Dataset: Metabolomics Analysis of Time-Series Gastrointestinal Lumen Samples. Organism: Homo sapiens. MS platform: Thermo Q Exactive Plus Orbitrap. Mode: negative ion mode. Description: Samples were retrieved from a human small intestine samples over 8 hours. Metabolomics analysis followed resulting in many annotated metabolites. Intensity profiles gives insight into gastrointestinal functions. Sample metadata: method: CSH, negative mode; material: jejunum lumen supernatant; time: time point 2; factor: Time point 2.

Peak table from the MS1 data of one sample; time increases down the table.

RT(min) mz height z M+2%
9.51 226.0535 1.1e5 - -
9.51 159.9775 1.1e5 - -
9.51 297.9969 6.5e4 - -
9.51 280.9776 6.4e4 - -
9.51 796.5972 6.1e4 - -
9.51 396.9703 5.6e4 - -
9.52 373.0458 1.2e5 - -
9.52 146.0233 7.2e4 - -
9.52 245.0670 6.7e4 - -
9.52 215.0813 6.5e4 - -
9.52 217.0378 6.4e4 - -
9.52 382.9549 6.1e4 - -
9.52 434.9793 5.8e4 - -
9.52 256.0820 7.4e4 - -
9.53 212.1261 4.2e5 - -
9.53 135.0343 2.4e5 - -
9.53 212.0993 1.8e5 - -
9.53 384.9704 1.2e5 - -
9.54 227.2006 1.2e5 - -
9.54 159.1012 1.2e5 - -
9.54 220.9949 7.3e4 - -
9.55 127.0361 6.6e4 - -
9.55 212.0550 4.4e5 - -
9.55 334.1057 1.2e5 - -
9.56 404.8960 7.3e4 - -
9.56 160.9723 6.7e4 - -
9.56 359.1526 6.0e4 - -
9.57 158.9703 7.3e4 - -
9.57 619.4603 6.8e4 - -
9.57 246.9801 5.7e4 - -
9.57 218.0053 3.0e5 - -
9.57 155.9455 1.4e5 - -
9.57 239.0949 7.1e4 - -
9.58 137.0260 1.8e5 - -
9.58 181.0080 1.4e5 - -
9.58 483.3266 7.8e4 - -
9.59 212.0484 1.7e5 - -
9.59 352.9766 1.5e5 - -
9.59 359.0303 1.1e5 - -
9.59 196.0238 7.7e4 - -
9.59 214.0121 5.8e4 - -
9.59 464.9166 5.5e4 - -
9.59 288.9081 6.2e4 - -
9.60 218.9624 1.2e5 - -
9.61 212.0960 2.5e5 - -
9.61 213.0891 1.9e5 - -
9.61 302.9680 1.3e5 - -
9.61 157.0105 7.2e4 - -
9.62 216.9957 7.8e4 - -
9.62 394.2616 6.7e4 - -
9.62 280.9775 6.3e4 - -
9.62 256.9562 1.2e5 - -
9.62 215.0809 1.1e5 - -
9.62 266.9625 1.1e5 - -
9.63 522.9993 1.3e5 - -
9.63 220.9948 1.3e5 - -
9.63 234.9807 6.8e4 - -
9.63 159.9774 6.7e4 - -
9.63 213.1327 1.6e5 - -
9.63 507.3741 1.5e5 - -
9.63 619.4604 6.7e4 - -
9.63 465.3242 6.3e4 - -
9.63 154.9947 6.0e4 - -
9.64 240.9445 2.4e5 - -
9.64 137.0260 2.1e5 - -
9.64 199.1694 1.7e5 - -
9.64 227.2007 1.3e5 - -
9.64 158.9703 7.3e4 - -
9.65 213.0151 6.2e4 - -
9.66 146.0232 1.1e5 - -
9.66 126.9970 8.3e4 - -
9.66 119.0236 6.0e4 - -
9.66 400.9816 5.5e4 - -
9.67 212.0517 2.8e5 - -
9.67 226.0535 6.9e4 - -
9.67 143.9899 6.0e4 - -
9.67 366.9924 2.5e5 - -
9.67 276.9420 2.1e5 - -
9.67 426.9321 2.0e5 - -
9.67 121.0279 1.8e5 - -
9.67 482.3317 1.4e5 - -
9.67 434.9802 1.3e5 - -
9.67 383.1738 1.3e5 - -
9.67 705.5507 1.2e5 - -
9.67 409.2435 7.1e4 - -
9.67 232.9644 7.1e4 - -
9.67 272.0952 6.7e4 - -
9.68 115.9191 1.3e5 - -
9.68 297.1520 7.4e4 - -
9.68 418.9117 6.8e4 - -
9.68 157.0143 6.0e4 - -
9.68 173.1168 5.6e4 - -
9.70 306.9545 7.2e4 - -
9.70 508.9836 7.2e4 - -
9.70 297.9966 5.7e4 - -
9.71 220.9948 1.2e5 - -
9.71 159.1013 1.2e5 - -
9.72 298.1291 2.2e5 - -
9.72 137.0260 1.9e5 - -
9.72 318.9793 7.5e4 - -
9.72 142.0218 6.8e4 - -
9.72 154.9947 6.5e4 - -
9.72 486.8987 5.6e4 - -
9.73 171.1013 1.5e5 - -
9.73 227.2007 1.3e5 - -
9.73 217.0380 1.1e5 - -
9.73 362.9809 6.9e4 - -
9.73 218.9625 6.3e4 - -
9.73 396.9702 6.0e4 - -
9.73 465.3263 5.9e4 - -
9.73 405.3027 5.4e4 - -
9.73 286.1107 1.3e5 - -
9.73 427.0172 6.9e4 - -
9.73 334.1055 5.8e4 - -
9.74 239.0949 7.5e4 - -
9.74 158.9702 7.2e4 - -
9.75 256.0820 1.3e5 - -
9.75 142.0033 5.9e4 - -
9.78 213.1342 1.7e5 - -
9.78 482.3317 7.1e4 - -
9.78 226.0535 6.8e4 - -
9.78 143.9899 5.5e4 - -
9.78 819.6374 1.9e5 - -
9.78 522.9999 1.6e5 - -
9.78 404.9505 9.7e4 - -
9.78 297.1521 6.8e4 - -
9.78 400.9816 6.0e4 - -
9.79 143.1062 4.2e5 - -
9.79 135.0343 2.5e5 - -
9.79 430.9673 5.9e4 - -
9.80 388.0285 1.3e5 - -
9.80 129.0542 6.9e4 - -
9.81 316.1031 2.2e5 - -
9.81 508.9837 7.2e4 - -
9.81 405.3028 6.4e4 - -
9.81 382.9553 5.7e4 - -
9.81 176.9823 2.1e5 - -
9.81 284.2668 1.5e5 - -
9.81 336.9091 1.4e5 - -
9.81 233.1537 1.3e5 - -
9.81 215.0815 1.2e5 - -
9.82 226.0897 1.8e5 - -
9.82 218.9625 6.6e4 - -
9.82 166.9923 6.2e4 - -
9.82 119.0235 6.1e4 - -
9.83 820.6401 1.5e5 - -
9.83 213.0147 7.0e4 - -
9.83 270.9742 6.6e4 - -
9.83 256.2353 1.8e5 - -
9.83 330.9624 6.2e4 - -
9.84 186.1123 1.8e5 - -
9.84 262.9264 1.3e5 - -
9.86 507.3743 2.2e5 - -
9.86 314.9677 7.3e4 - -
9.87 135.0344 2.2e5 - -
9.87 394.2620 1.5e5 - -
9.87 370.8676 7.0e4 - -
9.87 795.5927 6.9e4 - -
9.88 143.0196 3.6e5 - -
9.88 440.9478 1.4e5 - -
9.88 158.9702 6.5e4 - -
9.88 269.2481 6.1e4 - -
9.89 115.9192 1.6e5 - -
9.89 805.6225 1.2e5 - -
9.89 215.0803 6.3e4 - -
9.89 322.8930 5.6e4 - -
9.90 370.2427 1.2e5 - -
9.90 246.9801 6.9e4 - -
9.90 166.9925 6.3e4 - -
9.90 455.2484 6.2e4 - -
9.91 404.8959 1.4e5 - -
9.91 300.1253 6.0e4 - -
9.91 434.9799 5.6e4 - -
9.92 212.9273 2.3e5 - -
9.92 310.9012 1.3e5 - -
9.92 234.9808 7.8e4 - -
9.92 157.0105 7.2e4 - -
9.93 336.9631 2.1e5 - -
9.93 213.0889 1.7e5 - -
9.94 314.9269 3.2e5 - -
9.94 278.9378 1.4e5 - -
9.94 192.9571 1.3e5 - -
9.94 465.3243 1.3e5 - -
9.94 176.9480 6.3e4 - -
9.94 387.0613 6.1e4 - -
9.95 159.1013 8.0e4 - -
9.95 363.2562 7.3e4 - -
9.95 214.0124 5.5e4 - -
9.96 370.8676 1.3e5 - -
9.97 141.0449 2.2e5 - -
9.97 141.0225 1.6e5 - -
9.98 156.9423 1.4e5 - -
9.98 306.9547 5.8e4 - -
9.99 382.9549 6.4e4 - -
10.00 126.9971 8.4e4 - -
10.00 297.9966 5.6e4 - -
10.00 135.0343 3.0e5 - -
10.00 137.0260 2.0e5 - -
10.01 127.0025 8.3e4 - -
10.01 404.9504 7.6e4 - -
